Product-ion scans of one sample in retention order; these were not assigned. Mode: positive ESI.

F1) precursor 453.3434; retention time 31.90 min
453.3438=7% 436.3365=66% 435.3332=100% 417.3224=6% 337.2314=7% 336.2281=23% 226.1914=12% 210.1682=6% 210.1489=8% 209.1650=40%

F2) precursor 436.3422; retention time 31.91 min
418.3259=48% 417.3222=19% 337.2316=100% 336.2281=75% 335.7314=5% 227.1949=27% 226.1913=53% 211.1521=10% 210.1682=12% 210.1489=20% 209.1650=26% 120.0236=5%

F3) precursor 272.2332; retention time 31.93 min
255.1702=100% 254.9342=7% 250.1548=14% 242.1108=5% 240.1223=8% 226.9274=23% 201.9744=8% 199.2154=6% 165.1025=17% 153.0789=9% 140.8181=6% 128.8557=6% 128.0203=6% 125.0452=6% 120.0236=23% 108.0441=6% 96.9949=5% 94.0191=6%

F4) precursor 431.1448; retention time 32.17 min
413.0767=16% 386.0872=100% 320.9193=18% 318.9222=9%

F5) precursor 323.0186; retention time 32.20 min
323.0185=100% 305.0275=21% 304.0240=89% 295.0236=20% 251.0338=14%

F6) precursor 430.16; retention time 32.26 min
413.0764=46% 412.2816=7% 395.0660=6% 385.2430=7% 385.1029=100% 368.0764=9% 342.0173=5% 320.9194=31% 319.9255=4% 318.9224=18% 208.9533=7% 120.0235=6%

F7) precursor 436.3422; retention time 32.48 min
436.3370=5% 418.3257=40% 417.3222=25% 337.2316=100% 336.2281=93% 335.7305=4% 335.2437=6% 326.2803=4% 227.1948=26% 226.1914=55% 211.1524=7% 210.1681=9% 210.1490=16% 209.1649=23%

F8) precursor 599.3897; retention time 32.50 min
539.3406=12% 538.3385=9% 500.3051=17% 499.3022=16% 468.3514=68% 467.3485=52% 425.3098=9% 417.2315=51% 416.2281=72% 386.2734=100% 385.2699=94% 303.1999=21% 302.1961=40% 299.2049=58% 298.2015=99% 217.1265=20% 216.1232=66% 202.1074=8%

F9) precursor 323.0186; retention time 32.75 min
323.0186=100% 305.0275=18% 304.0240=90% 295.0237=14% 251.0339=11%

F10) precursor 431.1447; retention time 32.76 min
413.0767=15% 386.0870=100% 385.2433=12% 320.9192=14% 318.9222=7%

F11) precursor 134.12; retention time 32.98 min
120.0235=13% 116.1070=100% 106.0080=6% 72.0807=34%

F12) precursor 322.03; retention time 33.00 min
322.0345=15% 304.0239=100%

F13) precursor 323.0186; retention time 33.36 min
323.0186=100% 305.0275=19% 304.0240=99% 295.0237=13% 251.0339=12%

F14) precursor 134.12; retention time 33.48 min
120.0236=15% 116.1070=100% 106.0079=10% 72.0807=31%

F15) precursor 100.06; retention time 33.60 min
97.0673=7% 91.1019=6% 84.9816=6% 76.0201=6% 75.0003=8% 72.0681=100% 71.0603=9%

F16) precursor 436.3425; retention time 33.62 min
436.3362=7% 418.3258=42% 417.3223=29% 337.2316=98% 336.2280=100% 335.2439=5% 228.1592=5% 227.1948=29% 226.1914=61% 211.1522=10% 210.1682=12% 210.1489=18% 209.1649=27%

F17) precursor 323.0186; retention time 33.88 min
323.0186=100% 305.0275=17% 304.0240=78% 295.0237=17% 251.0339=13%

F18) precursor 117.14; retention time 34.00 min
115.6202=6% 112.0816=5% 105.1487=6% 104.7854=5% 104.5757=6% 101.5564=21% 100.7573=5% 100.1120=100% 95.6060=6% 80.4259=5% 75.0553=6% 67.1652=6% 61.2644=5% 60.8342=6% 60.3201=5% 57.6702=5% 52.6091=5% 50.1867=5%

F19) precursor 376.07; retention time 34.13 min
359.0396=70% 358.8638=6% 357.2283=6% 349.0817=92% 341.0291=100% 331.0711=16% 323.0184=14% 321.0505=13% 120.0235=5%

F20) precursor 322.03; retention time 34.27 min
322.0346=13% 304.0240=100% 303.0402=5%

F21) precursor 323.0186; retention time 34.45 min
323.0185=100% 305.0274=12% 304.0240=70% 295.0237=15% 251.0338=11%

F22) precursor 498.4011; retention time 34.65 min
481.3398=51% 481.1020=19% 480.3551=20% 480.3041=6% 469.3019=6% 453.3448=100% 391.2736=6% 383.2374=17% 354.2397=12% 337.2120=7% 322.0292=5% 319.7909=5% 290.2111=6% 275.0654=5% 272.3052=5% 246.3072=6% 166.9745=5% 134.9850=5%

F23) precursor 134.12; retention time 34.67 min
120.0236=15% 116.1070=100% 106.0080=4% 72.0807=37%

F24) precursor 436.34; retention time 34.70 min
436.3364=23% 418.3257=24% 417.3224=35% 337.2315=49% 336.2281=100% 335.2441=6% 326.2801=4% 227.1948=14% 226.1914=50% 211.1522=4% 210.1681=6% 210.1489=16% 209.1649=25%

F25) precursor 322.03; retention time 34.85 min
322.0346=15% 304.0239=100% 303.0401=5%

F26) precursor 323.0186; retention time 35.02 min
323.0186=100% 305.0275=20% 304.0240=98% 295.0237=14% 251.0338=10%

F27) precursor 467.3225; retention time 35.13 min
450.2964=5% 449.3121=100% 354.2387=19% 337.2121=20% 336.2279=8%

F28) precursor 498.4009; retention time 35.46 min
482.3443=23% 482.2874=14% 481.7393=11% 481.3042=100% 481.1056=12% 480.9863=7% 478.7740=7% 463.2937=6% 454.3498=21% 382.2357=14% 371.2644=8% 355.2249=9% 354.2402=18% 337.2135=23% 241.1561=12% 203.7815=6% 167.8396=6% 144.8695=6%

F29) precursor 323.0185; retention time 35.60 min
323.0186=100% 305.0275=13% 304.0240=68% 295.0237=16% 251.0339=12%

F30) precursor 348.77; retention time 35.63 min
340.7610=11% 340.2592=100% 321.0506=15% 303.0400=4% 285.2410=4% 276.7278=17%

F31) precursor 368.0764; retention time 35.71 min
360.2482=16% 359.7465=14% 351.0692=100% 350.0660=67%

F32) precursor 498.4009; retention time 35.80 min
481.3400=100% 480.3558=25% 470.3714=13% 453.3451=5% 371.3028=14% 354.2398=17% 337.2130=11% 255.1710=8% 244.2027=9%

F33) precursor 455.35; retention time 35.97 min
455.3498=40% 437.3392=62% 436.3365=100% 418.3257=7% 338.2342=7% 337.2316=21% 336.2282=8% 227.1949=7% 226.1914=8% 211.1522=5% 210.1682=26% 210.1489=6% 209.1649=25%

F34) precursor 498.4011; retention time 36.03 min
482.3432=100% 482.2872=10% 481.7360=5% 481.3597=25% 481.3031=36% 481.1041=4% 471.3742=11% 454.3484=5% 382.2358=6% 372.3062=13% 372.2506=17% 355.2419=14% 355.2273=12% 354.2395=20% 338.2167=7% 337.2131=15% 255.1713=5% 245.2064=5%

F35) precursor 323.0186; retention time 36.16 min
323.0186=100% 305.0275=12% 304.0240=64% 295.0238=17% 251.0339=12%

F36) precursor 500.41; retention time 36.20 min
483.3448=7% 483.2936=9% 482.3081=100% 482.1103=7% 464.2957=10% 456.3287=18% 455.3532=7% 455.2935=7% 446.2874=7% 411.2662=6% 386.3228=8% 383.2392=11% 356.2271=10% 355.2443=8% 338.2181=8% 337.2131=7% 242.1591=6% 241.1565=5%

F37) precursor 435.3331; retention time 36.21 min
435.3360=100% 418.3288=7% 417.3256=29% 337.2338=20% 336.2304=96% 335.2468=8% 309.2558=5% 228.1609=6% 227.1965=7% 226.1930=45% 210.1504=23% 209.1664=34% 182.1553=4%

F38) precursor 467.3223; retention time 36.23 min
467.3229=19% 449.3121=100% 431.3018=5% 354.2389=20% 337.2122=18% 336.2283=7% 210.1490=5%

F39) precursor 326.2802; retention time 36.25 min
326.2800=100% 308.2695=55% 227.1754=20% 210.1488=40% 209.1649=49% 199.2169=4% 182.1539=5% 100.1120=4%

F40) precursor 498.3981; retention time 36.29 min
481.3015=100% 463.2905=20% 455.3227=24% 454.3484=32% 382.2340=24% 380.1195=9% 368.2201=7% 355.2224=10% 354.2387=12% 346.9458=8% 337.2123=22% 322.3318=7% 290.9285=7% 277.2811=7% 273.2829=7% 272.1955=7% 227.1749=9% 171.1476=7%

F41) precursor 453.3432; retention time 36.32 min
453.3466=71% 436.3395=27% 435.3362=100% 417.3257=4% 336.2306=18% 226.1930=10% 210.1504=6% 209.1664=18%

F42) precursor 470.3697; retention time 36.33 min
453.3173=9% 452.3316=100% 434.3208=11% 354.2105=13% 353.2075=5% 244.1739=9% 243.1703=9% 227.1473=8% 226.1440=9% 210.1680=5% 209.1649=7%

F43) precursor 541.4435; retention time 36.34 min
524.1246=4% 523.3329=42% 523.1147=10% 497.3546=10% 496.3254=5% 486.3371=24% 485.3324=12% 468.3253=5% 467.3257=5% 466.3089=8% 455.3181=18% 454.3107=4% 453.3437=100% 450.3144=7% 427.2641=5% 417.7473=4% 201.1023=22% 186.1754=4%

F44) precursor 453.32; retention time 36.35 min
435.3335=100% 336.2285=13% 226.1917=6% 209.1651=12%

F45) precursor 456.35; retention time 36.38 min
456.3519=81% 437.3391=100% 435.3333=5% 419.3289=7% 338.2343=16% 337.2317=9% 227.1949=6% 226.1913=5% 211.1716=8% 211.1521=4% 210.1682=19% 209.1650=15%

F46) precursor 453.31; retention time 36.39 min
435.3331=100% 336.2282=12% 226.1915=6% 209.1650=11%

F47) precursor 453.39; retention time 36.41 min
435.3329=100% 336.2281=12% 226.1914=5% 209.1649=11%

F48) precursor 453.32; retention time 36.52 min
435.3330=100% 336.2282=12% 226.1914=5% 209.1649=11%

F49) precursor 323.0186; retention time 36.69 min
323.0185=100% 305.0274=11% 304.0240=67% 295.0237=15% 251.0338=11%

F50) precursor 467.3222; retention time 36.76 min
449.3120=100% 354.2388=19% 337.2121=16% 336.2281=6%

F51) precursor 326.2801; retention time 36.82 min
326.2802=82% 309.2533=4% 309.2172=7% 308.2696=100% 308.1605=5% 307.2014=6% 227.1754=44% 210.1489=85% 209.1649=94% 199.2168=7% 197.1648=6% 182.1538=8% 100.1120=7%

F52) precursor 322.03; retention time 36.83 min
322.0345=12% 304.0239=100%

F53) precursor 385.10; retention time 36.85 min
376.7732=4% 376.2691=9% 368.0764=92% 367.0922=12% 335.7303=9% 335.2291=41% 334.7275=100% 315.2134=5% 314.7122=12% 302.1965=7% 284.1849=5% 234.1776=30% 202.1077=5% 193.1386=9% 120.0236=5%

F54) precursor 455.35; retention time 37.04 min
455.3492=100% 437.3390=8% 436.3361=95% 418.3257=8% 337.2314=23% 336.2281=8% 327.2837=4% 227.1948=7% 226.1913=8% 211.1521=6% 210.1681=23% 210.1488=6% 209.1649=24%

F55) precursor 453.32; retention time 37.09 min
435.3337=100% 336.2287=13% 226.1918=6% 209.1653=12%

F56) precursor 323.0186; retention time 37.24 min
323.0185=100% 305.0274=17% 304.0239=93% 295.0236=14% 251.0338=11%

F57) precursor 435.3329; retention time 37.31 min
435.3339=14% 417.3233=39% 337.2321=7% 336.2286=100% 335.2450=8% 309.2542=4% 228.1597=6% 226.1917=49% 210.1493=20% 209.1653=29%

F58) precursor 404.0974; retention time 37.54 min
396.7965=13% 396.3104=9% 388.4453=6% 388.0726=7% 387.2699=8% 387.0976=100% 381.9762=12% 363.9672=9% 340.2590=19% 325.9242=9% 323.9298=7% 288.9646=6% 276.7269=6% 267.3058=6% 261.1227=7% 248.9286=6% 160.0200=6% 120.0234=14%

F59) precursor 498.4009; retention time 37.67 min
482.3451=10% 481.7361=10% 481.3400=52% 481.3038=83% 481.1042=39% 463.2935=10% 454.3473=27% 454.2922=24% 453.3092=11% 382.2350=93% 368.2559=55% 358.2713=13% 355.2241=44% 354.2403=29% 337.2133=100% 272.1981=35% 258.2198=11% 159.0926=14%

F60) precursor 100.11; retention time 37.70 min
90.9214=7% 90.0572=6% 72.0807=16% 72.0682=100% 53.0701=7%

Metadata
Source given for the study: environmental samples
MS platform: LTQ Orbitrap Velos Pro
Preparation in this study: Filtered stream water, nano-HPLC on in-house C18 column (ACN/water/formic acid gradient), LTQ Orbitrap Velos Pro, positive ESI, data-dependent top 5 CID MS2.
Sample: microcosm type: abiotic; material: stream water; time: day 28; treatment: DBNPA biocide; setting: East Elk stream; health: hydraulic fracturing unimpacted
Data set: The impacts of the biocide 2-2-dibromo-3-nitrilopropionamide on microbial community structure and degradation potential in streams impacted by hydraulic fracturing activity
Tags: DBNPA, small molecule, bromine, stream water, fracking, metabolite
